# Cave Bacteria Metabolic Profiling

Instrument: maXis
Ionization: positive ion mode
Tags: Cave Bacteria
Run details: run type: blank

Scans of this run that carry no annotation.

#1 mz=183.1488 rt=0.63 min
52.922 Th / 571; 95.979 Th / 584; 97.969 Th / 10000; 98.963 Th / 1091; 100.934 Th / 1536; 101.930 Th / 685; 101.950 Th / 558; 112.969 Th / 825; 113.963 Th / 3350; 114.963 Th / 800; 116.972 Th / 2170; 118.942 Th / 2742; 120.945 Th / 558; 122.082 Th / 1180; 123.888 Th / 698; 126.967 Th / 1104; 128.942 Th / 1078; 130.987 Th / 876; 134.983 Th / 736; 135.084 Th / 609; 136.953 Th / 736; 137.953 Th / 584; 139.983 Th / 736; 140.029 Th / 698; 140.116 Th / 749; 141.960 Th / 3794; 142.973 Th / 723; 143.958 Th / 723; 144.957 Th / 876; 153.150 Th / 749; 156.086 Th / 571; 159.968 Th / 584; 161.049 Th / 876; 163.125 Th / 685; 167.974 Th / 673; 168.069 Th / 571

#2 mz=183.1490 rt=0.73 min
50.065 Th / 752; 95.970 Th / 959; 96.080 Th / 767; 97.969 Th / 10000; 98.969 Th / 1578; 100.932 Th / 1652; 100.965 Th / 708; 102.889 Th / 767; 102.930 Th / 737; 112.117 Th / 959; 113.965 Th / 4099; 115.981 Th / 1770; 116.973 Th / 1033; 117.979 Th / 737; 118.941 Th / 2374; 121.028 Th / 1136; 123.897 Th / 767; 125.045 Th / 826; 126.962 Th / 737; 127.977 Th / 929; 128.940 Th / 1520; 131.973 Th / 737; 135.097 Th / 1077; 136.950 Th / 1003; 139.984 Th / 1062; 141.958 Th / 3496; 142.125 Th / 826; 143.906 Th / 797; 143.967 Th / 1047; 155.119 Th / 826; 155.974 Th / 737; 159.966 Th / 1564; 164.030 Th / 782; 164.968 Th / 723; 170.911 Th / 782; 178.987 Th / 737

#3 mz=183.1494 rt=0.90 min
74.032 Th / 677; 95.975 Th / 729; 96.961 Th / 716; 97.072 Th / 793; 97.969 Th / 10000; 98.966 Th / 793; 101.950 Th / 524; 105.038 Th / 627; 113.966 Th / 1254; 113.989 Th / 601; 115.977 Th / 767; 116.971 Th / 1266; 118.942 Th / 2109; 120.081 Th / 576; 121.072 Th / 690; 126.969 Th / 1023; 127.977 Th / 857; 128.938 Th / 1458; 130.061 Th / 703; 130.944 Th / 921; 136.089 Th / 767; 138.055 Th / 921; 138.963 Th / 806; 139.864 Th / 677; 141.956 Th / 1982; 145.113 Th / 716; 145.885 Th / 563; 148.974 Th / 537; 155.119 Th / 729; 156.974 Th / 576; 159.969 Th / 652; 161.974 Th / 601; 162.911 Th / 486; 164.017 Th / 677; 169.011 Th / 614; 177.983 Th / 677

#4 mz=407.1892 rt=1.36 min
56.897 Th / 732; 110.073 Th / 1549; 114.055 Th / 744; 120.070 Th / 927; 138.030 Th / 768; 140.083 Th / 854; 148.061 Th / 756; 156.076 Th / 707; 163.036 Th / 707; 163.992 Th / 878; 183.122 Th / 768; 191.102 Th / 829; 192.052 Th / 842; 204.074 Th / 817; 227.016 Th / 732; 231.077 Th / 756; 258.194 Th / 793; 264.095 Th / 963; 267.146 Th / 817; 285.691 Th / 781; 297.116 Th / 732; 316.110 Th / 793; 317.169 Th / 744; 317.208 Th / 903; 332.335 Th / 732; 334.665 Th / 768; 349.180 Th / 3049; 350.196 Th / 1036; 357.433 Th / 829; 365.228 Th / 878; 366.856 Th / 1110; 369.113 Th / 793; 372.670 Th / 1024; 378.224 Th / 732; 404.661 Th / 878; 407.189 Th / 10000

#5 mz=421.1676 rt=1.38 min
112.083 Th / 1166; 130.104 Th / 1238; 156.069 Th / 1238; 170.111 Th / 1257; 173.129 Th / 1348; 176.063 Th / 1202; 190.106 Th / 1439; 202.108 Th / 2769; 209.154 Th / 1293; 211.138 Th / 1603; 217.085 Th / 1694; 247.745 Th / 1276; 256.064 Th / 1276; 267.101 Th / 1293; 271.151 Th / 1202; 279.167 Th / 1403; 280.710 Th / 1184; 281.967 Th / 1276; 293.948 Th / 1276; 295.191 Th / 1895; 304.105 Th / 1276; 305.164 Th / 1748; 305.674 Th / 1329; 329.153 Th / 1276; 331.214 Th / 1257; 335.673 Th / 1202; 337.179 Th / 1876; 338.992 Th / 1238; 348.207 Th / 1257; 355.197 Th / 1202; 363.165 Th / 8286; 363.208 Th / 1639; 376.991 Th / 1221; 391.240 Th / 1202; 395.105 Th / 1202; 421.169 Th / 10000

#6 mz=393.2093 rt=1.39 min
119.047 Th / 1023; 124.098 Th / 1069; 130.086 Th / 1084; 147.117 Th / 1221; 153.105 Th / 1176; 155.089 Th / 1053; 157.097 Th / 1069; 159.120 Th / 1053; 165.034 Th / 1069; 171.064 Th / 1038; 173.056 Th / 1038; 174.001 Th / 1038; 178.105 Th / 1038; 179.115 Th / 1069; 182.118 Th / 1069; 183.117 Th / 1023; 185.054 Th / 1038; 190.120 Th / 1053; 195.121 Th / 1206; 197.117 Th / 1023; 214.125 Th / 1344; 225.097 Th / 1160; 226.148 Th / 1497; 228.107 Th / 1084; 244.132 Th / 1023; 246.096 Th / 1176; 248.017 Th / 1191; 267.076 Th / 2229; 272.123 Th / 1038; 275.145 Th / 1053; 285.976 Th / 1115; 305.354 Th / 1191; 309.157 Th / 1359; 329.068 Th / 1450; 349.685 Th / 1115; 393.210 Th / 10000

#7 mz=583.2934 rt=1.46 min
115.108 Th / 241; 116.034 Th / 245; 119.047 Th / 264; 138.064 Th / 233; 173.054 Th / 237; 176.113 Th / 241; 197.098 Th / 241; 227.151 Th / 241; 231.156 Th / 260; 233.067 Th / 241; 250.085 Th / 260; 257.179 Th / 267; 263.775 Th / 327; 272.006 Th / 290; 314.174 Th / 237; 322.133 Th / 248; 338.107 Th / 264; 364.989 Th / 241; 381.132 Th / 248; 384.115 Th / 241; 385.277 Th / 233; 443.820 Th / 267; 445.111 Th / 248; 472.321 Th / 278; 493.219 Th / 271; 495.261 Th / 237; 513.294 Th / 241; 525.288 Th / 1644; 526.286 Th / 339; 526.954 Th / 252; 528.889 Th / 241; 537.316 Th / 245; 552.269 Th / 248; 553.251 Th / 264; 581.171 Th / 324; 583.293 Th / 10000

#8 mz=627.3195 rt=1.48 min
87.042 Th / 523; 106.049 Th / 497; 122.063 Th / 626; 127.054 Th / 600; 136.075 Th / 506; 166.096 Th / 660; 180.080 Th / 549; 203.042 Th / 506; 204.077 Th / 523; 227.101 Th / 764; 235.129 Th / 497; 276.113 Th / 549; 287.107 Th / 515; 296.882 Th / 506; 341.037 Th / 558; 345.156 Th / 558; 346.140 Th / 515; 372.190 Th / 566; 376.170 Th / 549; 384.212 Th / 506; 391.183 Th / 755; 450.020 Th / 600; 455.861 Th / 660; 456.060 Th / 532; 456.931 Th / 515; 488.269 Th / 506; 490.957 Th / 609; 539.899 Th / 540; 551.303 Th / 583; 558.302 Th / 532; 563.080 Th / 506; 569.312 Th / 1449; 580.696 Th / 523; 590.273 Th / 523; 598.234 Th / 575; 627.320 Th / 10000

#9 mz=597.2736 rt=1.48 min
141.001 Th / 814; 149.074 Th / 814; 152.047 Th / 901; 156.123 Th / 1076; 172.100 Th / 1740; 173.040 Th / 889; 183.079 Th / 851; 186.112 Th / 1026; 226.154 Th / 1026; 229.093 Th / 939; 252.897 Th / 851; 264.098 Th / 1076; 275.050 Th / 826; 284.040 Th / 1051; 299.983 Th / 1089; 313.195 Th / 864; 351.050 Th / 839; 388.953 Th / 801; 391.210 Th / 939; 397.415 Th / 864; 402.101 Th / 801; 418.675 Th / 801; 423.321 Th / 976; 438.364 Th / 1039; 443.376 Th / 851; 453.707 Th / 1014; 456.969 Th / 1001; 462.241 Th / 814; 472.144 Th / 901; 478.910 Th / 851; 488.691 Th / 926; 501.696 Th / 976; 539.266 Th / 1189; 554.228 Th / 826; 570.277 Th / 864; 597.271 Th / 10000

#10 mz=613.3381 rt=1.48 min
111.079 Th / 626; 140.111 Th / 607; 172.097 Th / 854; 183.154 Th / 1167; 200.142 Th / 635; 217.149 Th / 664; 225.981 Th / 655; 230.110 Th / 683; 231.117 Th / 617; 233.152 Th / 607; 240.053 Th / 598; 257.249 Th / 617; 269.334 Th / 740; 292.130 Th / 607; 296.123 Th / 844; 303.201 Th / 607; 307.128 Th / 617; 334.796 Th / 626; 358.159 Th / 626; 384.465 Th / 702; 404.121 Th / 864; 427.445 Th / 617; 436.196 Th / 635; 436.808 Th / 655; 447.744 Th / 655; 456.404 Th / 635; 466.228 Th / 598; 470.052 Th / 721; 478.115 Th / 864; 504.210 Th / 712; 521.314 Th / 617; 579.050 Th / 683; 604.831 Th / 645; 611.327 Th / 835; 611.552 Th / 607; 613.338 Th / 10000

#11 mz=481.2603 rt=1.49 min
95.060 Th / 684; 101.065 Th / 656; 121.140 Th / 778; 136.073 Th / 919; 148.056 Th / 600; 162.091 Th / 628; 171.077 Th / 1143; 172.094 Th / 628; 192.906 Th / 684; 197.048 Th / 600; 202.083 Th / 675; 203.098 Th / 637; 227.110 Th / 619; 234.145 Th / 637; 236.059 Th / 609; 239.112 Th / 619; 254.102 Th / 947; 255.013 Th / 619; 259.130 Th / 684; 277.034 Th / 768; 278.805 Th / 619; 298.178 Th / 721; 304.920 Th / 703; 309.788 Th / 721; 311.979 Th / 619; 315.164 Th / 628; 327.874 Th / 619; 345.160 Th / 600; 354.201 Th / 628; 357.035 Th / 684; 363.176 Th / 619; 381.711 Th / 600; 393.182 Th / 628; 448.215 Th / 637; 478.123 Th / 637; 481.260 Th / 10000

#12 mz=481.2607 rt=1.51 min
110.071 Th / 668; 129.102 Th / 1196; 158.097 Th / 1046; 172.097 Th / 668; 176.082 Th / 668; 177.059 Th / 679; 178.071 Th / 722; 179.080 Th / 711; 179.125 Th / 668; 183.163 Th / 701; 186.107 Th / 1046; 194.087 Th / 733; 194.997 Th / 938; 212.103 Th / 765; 222.083 Th / 690; 236.011 Th / 679; 244.167 Th / 1272; 250.144 Th / 679; 254.102 Th / 970; 264.870 Th / 776; 266.098 Th / 733; 272.140 Th / 711; 273.013 Th / 787; 293.825 Th / 679; 299.945 Th / 711; 304.937 Th / 743; 309.167 Th / 776; 344.223 Th / 711; 345.098 Th / 690; 350.961 Th / 787; 353.109 Th / 905; 357.377 Th / 776; 393.210 Th / 1153; 405.737 Th / 959; 479.242 Th / 959; 481.263 Th / 10000

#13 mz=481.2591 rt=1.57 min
112.087 Th / 847; 119.053 Th / 955; 129.101 Th / 1354; 144.116 Th / 870; 155.086 Th / 786; 158.094 Th / 762; 172.100 Th / 1331; 179.097 Th / 762; 186.115 Th / 1439; 205.032 Th / 762; 210.952 Th / 774; 220.932 Th / 762; 221.009 Th / 907; 226.094 Th / 834; 226.151 Th / 1028; 230.117 Th / 822; 237.131 Th / 859; 276.136 Th / 822; 283.066 Th / 870; 283.109 Th / 870; 293.113 Th / 834; 298.085 Th / 786; 299.869 Th / 762; 310.110 Th / 786; 313.198 Th / 762; 318.196 Th / 737; 319.062 Th / 810; 320.135 Th / 870; 352.082 Th / 786; 370.183 Th / 895; 372.243 Th / 737; 381.407 Th / 883; 437.280 Th / 847; 442.071 Th / 822; 442.292 Th / 1040; 481.262 Th / 10000

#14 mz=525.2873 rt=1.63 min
87.933 Th / 836; 115.085 Th / 777; 128.076 Th / 859; 133.058 Th / 800; 140.102 Th / 847; 153.108 Th / 765; 159.075 Th / 765; 180.079 Th / 765; 197.162 Th / 719; 211.096 Th / 777; 240.120 Th / 777; 242.223 Th / 765; 245.068 Th / 742; 259.130 Th / 1368; 264.893 Th / 789; 265.822 Th / 894; 270.232 Th / 870; 285.140 Th / 742; 305.038 Th / 719; 319.662 Th / 823; 324.098 Th / 859; 343.144 Th / 777; 343.917 Th / 754; 351.870 Th / 986; 357.068 Th / 917; 375.202 Th / 742; 385.468 Th / 719; 389.886 Th / 742; 397.245 Th / 894; 400.035 Th / 731; 413.214 Th / 789; 451.238 Th / 742; 457.900 Th / 731; 477.585 Th / 789; 522.804 Th / 905; 525.286 Th / 10000

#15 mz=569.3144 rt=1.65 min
116.070 Th / 1387; 120.079 Th / 2080; 127.054 Th / 1323; 129.070 Th / 1471; 129.100 Th / 1449; 147.076 Th / 2059; 147.117 Th / 1512; 156.081 Th / 1512; 159.113 Th / 1512; 173.127 Th / 1344; 182.150 Th / 1323; 188.070 Th / 1366; 196.145 Th / 1428; 197.123 Th / 1323; 203.050 Th / 1492; 230.111 Th / 1512; 233.146 Th / 1387; 237.172 Th / 1366; 254.099 Th / 1344; 295.090 Th / 1323; 337.091 Th / 1387; 342.735 Th / 1428; 345.667 Th / 1344; 346.162 Th / 1638; 355.166 Th / 1533; 383.203 Th / 1891; 391.969 Th / 1533; 395.231 Th / 1407; 430.920 Th / 1344; 472.101 Th / 1597; 500.690 Th / 1449; 512.920 Th / 1449; 516.867 Th / 1617; 526.286 Th / 1366; 530.664 Th / 1366; 569.311 Th / 10000

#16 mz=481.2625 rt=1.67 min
110.071 Th / 1656; 129.104 Th / 1471; 142.954 Th / 1099; 145.094 Th / 929; 156.079 Th / 1068; 164.063 Th / 929; 172.099 Th / 1749; 203.073 Th / 1068; 212.097 Th / 1022; 216.909 Th / 991; 217.017 Th / 1006; 217.082 Th / 1223; 218.111 Th / 959; 238.905 Th / 1037; 239.093 Th / 1285; 240.084 Th / 944; 247.117 Th / 975; 247.996 Th / 991; 265.116 Th / 975; 271.001 Th / 929; 271.118 Th / 1471; 286.155 Th / 1068; 288.871 Th / 959; 294.773 Th / 1068; 300.345 Th / 959; 322.926 Th / 1146; 340.861 Th / 991; 344.154 Th / 1053; 345.098 Th / 944; 351.054 Th / 1192; 373.034 Th / 1083; 378.173 Th / 1083; 379.137 Th / 959; 431.937 Th / 1022; 478.215 Th / 1270; 481.260 Th / 10000

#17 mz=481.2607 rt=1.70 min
110.071 Th / 1012; 122.073 Th / 789; 125.077 Th / 815; 140.088 Th / 972; 146.065 Th / 880; 172.098 Th / 1117; 173.074 Th / 907; 174.114 Th / 986; 181.097 Th / 1748; 189.093 Th / 815; 197.104 Th / 815; 202.077 Th / 815; 204.898 Th / 867; 211.099 Th / 815; 212.963 Th / 999; 214.035 Th / 999; 215.903 Th / 801; 220.971 Th / 841; 243.139 Th / 972; 245.112 Th / 815; 245.953 Th / 1117; 259.063 Th / 867; 281.183 Th / 801; 282.132 Th / 1183; 286.084 Th / 854; 305.278 Th / 959; 306.846 Th / 801; 317.994 Th / 959; 340.047 Th / 1012; 341.246 Th / 1012; 347.162 Th / 854; 351.106 Th / 933; 352.669 Th / 986; 366.422 Th / 841; 377.188 Th / 946; 481.261 Th / 10000

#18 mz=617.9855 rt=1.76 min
111.090 Th / 4387; 129.103 Th / 10000; 132.102 Th / 4065; 178.137 Th / 4517; 213.152 Th / 4194; 235.118 Th / 5938; 238.073 Th / 4258; 244.130 Th / 7808; 251.051 Th / 4194; 264.081 Th / 4065; 266.128 Th / 6646; 267.939 Th / 6582; 347.076 Th / 5161; 350.894 Th / 4646; 357.884 Th / 4387; 361.091 Th / 4194; 363.672 Th / 4065; 379.047 Th / 4324; 381.016 Th / 4709; 402.169 Th / 5161; 407.179 Th / 4128; 409.002 Th / 4968; 425.269 Th / 4194; 431.209 Th / 4580; 439.725 Th / 4387; 480.713 Th / 4065; 481.022 Th / 4580; 485.777 Th / 4194; 496.011 Th / 4194; 497.741 Th / 5098; 518.169 Th / 4065; 540.016 Th / 4194; 547.621 Th / 4065; 558.007 Th / 5938; 558.037 Th / 6001; 567.783 Th / 4387

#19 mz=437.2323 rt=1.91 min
129.099 Th / 1694; 130.085 Th / 921; 152.054 Th / 1184; 152.118 Th / 1086; 154.147 Th / 954; 165.052 Th / 1168; 172.095 Th / 2007; 173.100 Th / 938; 184.877 Th / 1382; 192.070 Th / 921; 193.014 Th / 1118; 196.027 Th / 1020; 200.869 Th / 921; 200.946 Th / 921; 207.977 Th / 938; 233.109 Th / 954; 244.082 Th / 1036; 246.869 Th / 970; 265.106 Th / 1234; 272.074 Th / 970; 273.996 Th / 1036; 283.122 Th / 987; 287.147 Th / 1201; 309.151 Th / 1250; 318.866 Th / 1184; 319.138 Th / 987; 323.865 Th / 987; 352.201 Th / 987; 368.414 Th / 970; 371.288 Th / 1003; 391.119 Th / 954; 395.104 Th / 1020; 399.057 Th / 1184; 418.247 Th / 987; 431.081 Th / 1316; 437.236 Th / 10000

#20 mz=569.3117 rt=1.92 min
97.088 Th / 1461; 130.035 Th / 969; 135.082 Th / 1018; 140.055 Th / 985; 161.074 Th / 1232; 172.092 Th / 1395; 180.095 Th / 969; 185.047 Th / 1116; 213.935 Th / 952; 246.026 Th / 854; 253.146 Th / 952; 284.133 Th / 903; 291.142 Th / 1084; 321.104 Th / 887; 323.107 Th / 887; 376.092 Th / 1248; 384.242 Th / 969; 385.201 Th / 887; 388.211 Th / 854; 391.072 Th / 920; 393.238 Th / 1018; 408.837 Th / 1313; 423.115 Th / 1248; 424.199 Th / 903; 426.315 Th / 870; 454.020 Th / 903; 456.203 Th / 1051; 462.924 Th / 1018; 481.270 Th / 920; 497.762 Th / 1199; 501.218 Th / 936; 521.790 Th / 1035; 552.324 Th / 952; 566.319 Th / 1100; 567.133 Th / 1068; 569.313 Th / 10000

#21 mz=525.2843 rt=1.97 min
121.944 Th / 1200; 132.099 Th / 859; 134.097 Th / 904; 142.149 Th / 845; 147.005 Th / 1333; 156.093 Th / 859; 158.081 Th / 889; 172.095 Th / 1600; 204.110 Th / 1082; 235.125 Th / 829; 237.098 Th / 815; 239.095 Th / 948; 242.225 Th / 1111; 249.095 Th / 829; 270.022 Th / 904; 272.115 Th / 904; 277.118 Th / 1260; 277.879 Th / 874; 280.912 Th / 829; 281.082 Th / 1230; 287.061 Th / 815; 297.258 Th / 948; 304.034 Th / 829; 309.063 Th / 815; 326.182 Th / 1141; 337.167 Th / 889; 351.657 Th / 1022; 368.913 Th / 1067; 400.117 Th / 874; 445.806 Th / 845; 452.174 Th / 874; 463.180 Th / 948; 479.266 Th / 1096; 486.258 Th / 859; 513.139 Th / 933; 525.285 Th / 10000

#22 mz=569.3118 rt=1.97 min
120.083 Th / 1141; 143.082 Th / 1311; 164.927 Th / 1057; 170.090 Th / 1163; 175.114 Th / 1268; 176.060 Th / 1205; 177.051 Th / 1205; 190.103 Th / 1205; 197.139 Th / 1479; 198.946 Th / 1501; 210.043 Th / 1289; 235.073 Th / 1141; 239.000 Th / 1332; 244.162 Th / 1416; 254.864 Th / 1121; 312.108 Th / 1205; 314.229 Th / 1141; 315.065 Th / 1353; 319.096 Th / 1205; 332.370 Th / 1268; 336.095 Th / 1099; 338.925 Th / 1078; 340.669 Th / 1860; 351.045 Th / 1078; 366.432 Th / 1586; 382.013 Th / 1121; 383.249 Th / 1226; 384.039 Th / 1121; 406.697 Th / 1353; 406.853 Th / 1289; 411.098 Th / 1121; 411.195 Th / 1121; 537.544 Th / 1078; 551.296 Th / 1586; 562.178 Th / 1163; 569.311 Th / 10000

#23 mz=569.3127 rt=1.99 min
102.060 Th / 1288; 132.045 Th / 1111; 146.081 Th / 934; 158.967 Th / 988; 172.100 Th / 1164; 172.993 Th / 1023; 183.130 Th / 1146; 214.055 Th / 934; 214.992 Th / 1129; 217.093 Th / 1111; 230.246 Th / 934; 230.886 Th / 1005; 271.098 Th / 1305; 273.926 Th / 970; 282.110 Th / 1076; 283.093 Th / 1323; 287.089 Th / 970; 291.162 Th / 970; 292.028 Th / 1376; 295.182 Th / 988; 307.040 Th / 2169; 320.194 Th / 1182; 329.165 Th / 952; 335.155 Th / 1041; 337.189 Th / 970; 341.297 Th / 1041; 342.929 Th / 952; 347.116 Th / 1357; 350.163 Th / 1129; 386.877 Th / 1076; 418.690 Th / 1023; 436.425 Th / 970; 460.288 Th / 1023; 461.048 Th / 1005; 470.882 Th / 1094; 569.315 Th / 10000

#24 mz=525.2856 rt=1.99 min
83.086 Th / 931; 102.052 Th / 899; 120.082 Th / 995; 130.081 Th / 963; 145.061 Th / 1027; 169.106 Th / 1155; 172.092 Th / 899; 173.129 Th / 947; 186.120 Th / 1011; 201.125 Th / 979; 211.064 Th / 1332; 213.093 Th / 1140; 223.133 Th / 995; 242.216 Th / 979; 249.117 Th / 899; 251.192 Th / 1091; 252.109 Th / 1477; 254.102 Th / 883; 262.082 Th / 883; 264.165 Th / 1075; 265.090 Th / 1444; 270.091 Th / 1027; 281.863 Th / 1027; 294.084 Th / 915; 296.257 Th / 1188; 301.175 Th / 899; 313.183 Th / 1140; 327.075 Th / 1091; 365.166 Th / 883; 461.150 Th / 867; 463.163 Th / 979; 470.007 Th / 1043; 482.129 Th / 979; 513.567 Th / 1188; 523.261 Th / 931; 525.287 Th / 10000

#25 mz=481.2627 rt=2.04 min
98.985 Th / 884; 109.034 Th / 1039; 158.079 Th / 915; 172.098 Th / 1520; 223.082 Th / 853; 227.129 Th / 853; 230.896 Th / 868; 241.088 Th / 868; 244.017 Th / 1085; 251.079 Th / 868; 255.953 Th / 899; 261.098 Th / 1132; 266.117 Th / 884; 273.207 Th / 915; 281.219 Th / 1054; 290.166 Th / 1039; 294.046 Th / 1365; 297.153 Th / 992; 307.256 Th / 1147; 314.162 Th / 915; 314.987 Th / 945; 323.258 Th / 868; 346.843 Th / 1070; 354.129 Th / 930; 369.995 Th / 899; 371.086 Th / 977; 384.831 Th / 915; 389.144 Th / 1256; 397.007 Th / 945; 397.057 Th / 1039; 400.090 Th / 1039; 418.268 Th / 1054; 433.909 Th / 992; 436.309 Th / 977; 464.821 Th / 1132; 481.260 Th / 10000

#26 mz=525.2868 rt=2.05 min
119.870 Th / 791; 120.083 Th / 778; 121.078 Th / 727; 155.044 Th / 714; 155.885 Th / 791; 169.047 Th / 727; 186.111 Th / 753; 219.092 Th / 727; 224.194 Th / 753; 232.099 Th / 727; 233.082 Th / 753; 242.151 Th / 931; 248.141 Th / 880; 254.888 Th / 740; 295.099 Th / 1033; 302.187 Th / 919; 308.271 Th / 842; 311.168 Th / 880; 312.126 Th / 829; 321.024 Th / 816; 323.090 Th / 804; 328.115 Th / 816; 341.220 Th / 791; 342.161 Th / 778; 376.088 Th / 791; 381.994 Th / 956; 408.737 Th / 753; 427.831 Th / 829; 439.458 Th / 854; 466.141 Th / 1008; 466.227 Th / 854; 470.538 Th / 816; 481.231 Th / 842; 482.933 Th / 906; 488.247 Th / 740; 525.287 Th / 10000

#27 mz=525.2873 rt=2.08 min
78.918 Th / 1244; 172.098 Th / 1534; 185.175 Th / 889; 207.121 Th / 889; 217.076 Th / 889; 217.099 Th / 872; 222.947 Th / 889; 229.108 Th / 1196; 231.002 Th / 905; 240.093 Th / 905; 246.055 Th / 921; 249.102 Th / 969; 252.012 Th / 1163; 252.173 Th / 1082; 254.124 Th / 905; 256.125 Th / 1066; 259.127 Th / 986; 267.075 Th / 889; 270.134 Th / 1099; 281.153 Th / 1066; 299.109 Th / 1260; 311.000 Th / 1050; 313.677 Th / 1389; 316.157 Th / 921; 325.227 Th / 921; 328.933 Th / 889; 342.161 Th / 1002; 344.061 Th / 921; 358.196 Th / 1082; 377.192 Th / 921; 386.819 Th / 889; 441.804 Th / 1179; 471.216 Th / 921; 483.144 Th / 986; 506.663 Th / 889; 525.288 Th / 10000

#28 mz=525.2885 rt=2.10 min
55.072 Th / 734; 123.117 Th / 734; 132.082 Th / 632; 159.083 Th / 643; 164.050 Th / 767; 165.106 Th / 587; 172.098 Th / 1083; 182.088 Th / 767; 186.123 Th / 609; 198.224 Th / 722; 248.152 Th / 655; 249.130 Th / 643; 254.100 Th / 632; 265.158 Th / 609; 271.128 Th / 621; 274.065 Th / 621; 276.093 Th / 722; 289.132 Th / 598; 293.141 Th / 632; 300.145 Th / 632; 314.163 Th / 621; 326.982 Th / 722; 331.129 Th / 643; 333.107 Th / 745; 336.005 Th / 587; 350.269 Th / 835; 369.193 Th / 587; 375.221 Th / 756; 376.185 Th / 598; 399.205 Th / 587; 405.148 Th / 632; 445.975 Th / 632; 461.156 Th / 711; 476.213 Th / 587; 510.214 Th / 666; 525.286 Th / 10000

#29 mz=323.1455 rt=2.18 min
105.078 Th / 756; 119.083 Th / 773; 127.916 Th / 941; 130.090 Th / 823; 137.101 Th / 740; 144.061 Th / 908; 145.103 Th / 807; 146.072 Th / 773; 148.981 Th / 1093; 158.099 Th / 891; 175.149 Th / 1008; 184.210 Th / 857; 201.041 Th / 941; 205.091 Th / 924; 215.071 Th / 857; 215.978 Th / 756; 221.023 Th / 807; 225.079 Th / 807; 229.111 Th / 756; 233.090 Th / 1008; 236.875 Th / 1126; 238.057 Th / 958; 252.122 Th / 1008; 253.130 Th / 790; 265.051 Th / 941; 271.104 Th / 807; 278.026 Th / 1580; 284.099 Th / 1681; 285.095 Th / 823; 289.202 Th / 941; 300.158 Th / 840; 304.135 Th / 1042; 308.033 Th / 1177; 321.098 Th / 773; 321.223 Th / 908; 323.145 Th / 10000

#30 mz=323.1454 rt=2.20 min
110.071 Th / 858; 114.135 Th / 1154; 135.001 Th / 764; 135.114 Th / 780; 138.125 Th / 858; 157.988 Th / 858; 159.956 Th / 764; 160.978 Th / 780; 172.097 Th / 842; 173.095 Th / 1108; 180.156 Th / 999; 187.143 Th / 983; 193.081 Th / 764; 194.100 Th / 889; 201.159 Th / 796; 202.014 Th / 811; 202.195 Th / 764; 203.990 Th / 1170; 216.112 Th / 827; 245.104 Th / 1061; 249.094 Th / 780; 251.125 Th / 7876; 251.222 Th / 889; 260.004 Th / 999; 261.066 Th / 811; 271.894 Th / 952; 275.158 Th / 827; 278.025 Th / 1061; 280.183 Th / 780; 283.108 Th / 920; 289.171 Th / 780; 290.013 Th / 780; 299.098 Th / 780; 303.213 Th / 811; 321.194 Th / 780; 323.144 Th / 10000
